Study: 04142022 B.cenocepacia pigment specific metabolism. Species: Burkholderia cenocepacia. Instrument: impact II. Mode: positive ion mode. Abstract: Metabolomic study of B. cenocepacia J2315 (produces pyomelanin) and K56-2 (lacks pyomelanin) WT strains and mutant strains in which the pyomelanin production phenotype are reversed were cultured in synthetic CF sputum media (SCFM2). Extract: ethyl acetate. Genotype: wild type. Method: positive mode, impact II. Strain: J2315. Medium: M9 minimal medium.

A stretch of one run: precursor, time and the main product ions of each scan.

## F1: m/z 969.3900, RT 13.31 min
Ion m/z, Abund
539.2097, 47
969.3920, 999

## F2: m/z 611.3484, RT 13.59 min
Ion m/z, Abund
89.0589, 60
105.0697, 999
106.0726, 107
507.2821, 49

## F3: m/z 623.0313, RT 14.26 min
Ion m/z, Abund
115.0871, 292
269.9373, 146
289.9422, 170
331.9532, 259
351.9616, 161
393.9708, 359
413.9773, 265
415.9710, 229
455.9870, 260
475.9925, 321
477.9891, 505
540.0066, 819
558.0176, 293
623.0316, 999

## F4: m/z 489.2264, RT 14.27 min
Ion m/z, Abund
105.0695, 999
106.0729, 106
119.0488, 105
121.0645, 47
249.1126, 81

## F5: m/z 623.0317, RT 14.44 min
Ion m/z, Abund
115.0868, 432
125.9909, 152
289.9439, 211
331.9543, 194
351.9598, 236
393.9707, 466
413.9775, 350
415.9727, 326
455.9860, 282
475.9918, 322
477.9886, 469
540.0059, 908
558.0170, 242
623.0318, 999

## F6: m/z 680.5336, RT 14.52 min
Ion m/z, Abund
98.9838, 19
115.0862, 61
231.1429, 27
350.2577, 124
350.7601, 50
351.2628, 23
351.3012, 23
352.2848, 15
353.2660, 999
354.2697, 126
369.3109, 19
515.3951, 69
515.8982, 41
516.3978, 15

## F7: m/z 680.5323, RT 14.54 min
Ion m/z, Abund
98.9840, 14
115.0865, 66
231.1428, 29
350.2577, 126
350.7598, 52
351.2629, 19
351.3007, 23
352.2862, 14
353.2657, 999
354.2698, 123
369.3127, 17
515.3934, 68
515.8958, 42
516.3976, 14

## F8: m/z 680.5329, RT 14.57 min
Ion m/z, Abund
98.9842, 15
115.0864, 83
231.1431, 30
350.2578, 125
350.7598, 51
351.2634, 18
351.3009, 24
352.2870, 15
353.2661, 999
354.2699, 131
369.3105, 22
515.3948, 66
515.8974, 45
516.3984, 16

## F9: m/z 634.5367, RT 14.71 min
Ion m/z, Abund
98.9838, 48
304.2609, 366
305.2647, 58
353.2658, 999
354.2691, 196

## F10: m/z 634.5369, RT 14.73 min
Ion m/z, Abund
98.9842, 61
304.2611, 430
305.2646, 72
353.2658, 999
354.2694, 207

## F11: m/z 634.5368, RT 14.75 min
Ion m/z, Abund
98.9837, 30
302.1450, 23
304.2605, 358
305.2641, 57
353.2659, 999
354.2688, 218

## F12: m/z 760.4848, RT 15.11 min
Ion m/z, Abund
89.0589, 50
133.0858, 55
144.0762, 28
195.0023, 116
619.5275, 48
758.0045, 92
758.5060, 101
760.4852, 999

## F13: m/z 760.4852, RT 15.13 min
Ion m/z, Abund
89.0599, 54
133.0859, 54
195.0016, 148
619.5310, 52
758.0079, 62
758.5058, 126
760.4853, 999

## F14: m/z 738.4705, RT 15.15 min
Ion m/z, Abund
89.0595, 68
133.0860, 48
177.1121, 24
221.1374, 22
563.5021, 110
564.5062, 147
565.5083, 42
735.9927, 102
736.4982, 102
738.4708, 999

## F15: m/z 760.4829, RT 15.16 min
Ion m/z, Abund
89.0592, 55
195.0026, 155
619.5277, 61
758.0056, 100
758.5068, 124
760.4861, 999

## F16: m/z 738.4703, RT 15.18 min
Ion m/z, Abund
89.0595, 38
133.0865, 35
563.5034, 101
564.5060, 131
735.9963, 53
736.4984, 75
738.4725, 999

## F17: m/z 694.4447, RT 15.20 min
Ion m/z, Abund
89.0595, 97
102.0669, 24
133.0858, 69
177.1128, 24
221.1373, 21
691.9708, 63
692.4677, 76
694.4457, 999

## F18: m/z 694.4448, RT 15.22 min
Ion m/z, Abund
89.0592, 69
102.0667, 17
133.0860, 50
177.1107, 27
265.1650, 14
691.9670, 80
692.4697, 79
694.4448, 999

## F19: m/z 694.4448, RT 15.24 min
Ion m/z, Abund
89.0593, 58
133.0862, 34
177.1122, 19
221.1380, 16
551.5029, 18
691.9673, 60
692.4692, 89
694.4454, 999

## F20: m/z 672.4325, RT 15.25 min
Ion m/z, Abund
80.0543, 19
89.0593, 81
102.0678, 17
124.0802, 19
133.0860, 75
144.0774, 17
177.1115, 46
221.1390, 23
243.1498, 17
265.1637, 24
287.1775, 13
669.9553, 68
670.4568, 77
672.4319, 999

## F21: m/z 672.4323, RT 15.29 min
Ion m/z, Abund
80.0537, 14
89.0595, 65
102.0665, 12
133.0856, 54
142.0267, 21
177.1116, 29
221.1379, 22
265.1647, 14
669.9520, 58
670.4581, 87
672.4322, 999

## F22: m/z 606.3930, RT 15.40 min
Ion m/z, Abund
80.0546, 18
89.0596, 84
102.0670, 32
124.0805, 16
133.0851, 76
177.1118, 45
199.1236, 16
221.1376, 34
243.1516, 22
265.1639, 19
604.4172, 48
606.3927, 999

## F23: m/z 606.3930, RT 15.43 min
Ion m/z, Abund
80.0542, 19
89.0593, 79
102.0671, 22
124.0801, 19
133.0853, 77
177.1114, 42
199.1243, 20
221.1381, 27
604.4200, 55
606.3937, 999

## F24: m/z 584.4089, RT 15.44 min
Ion m/z, Abund
80.0543, 201
89.0598, 999
102.0672, 389
124.0789, 215
133.0853, 818
177.1111, 545
199.1248, 227
221.1375, 348
243.1506, 254
265.1655, 207

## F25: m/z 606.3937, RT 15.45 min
Ion m/z, Abund
80.0538, 20
89.0594, 87
133.0858, 61
177.1121, 39
221.1378, 49
265.1654, 19
603.9178, 21
604.4193, 44
606.3929, 999

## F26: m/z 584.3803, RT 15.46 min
Ion m/z, Abund
89.0596, 117
102.0679, 23
124.0804, 27
133.0863, 90
177.1123, 60
221.1388, 42
243.1524, 28
265.1654, 24
582.4023, 38
584.3810, 999

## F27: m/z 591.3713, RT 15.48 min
Ion m/z, Abund
89.0594, 61
103.0385, 42
133.0845, 51
591.3693, 999

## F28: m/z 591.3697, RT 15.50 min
Ion m/z, Abund
89.0598, 58
103.0390, 45
133.0861, 41
591.3694, 999

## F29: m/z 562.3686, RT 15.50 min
Ion m/z, Abund
89.0596, 141
97.1004, 46
102.0675, 57
133.0857, 110
177.1115, 117
221.1375, 75
243.1546, 41
562.3676, 999

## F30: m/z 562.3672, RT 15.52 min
Ion m/z, Abund
80.0540, 41
81.0697, 52
83.0851, 36
85.1010, 33
89.0596, 121
95.0854, 49
97.1002, 43
102.0666, 44
133.0858, 118
177.1115, 66
199.1241, 33
221.1373, 46
562.3671, 999
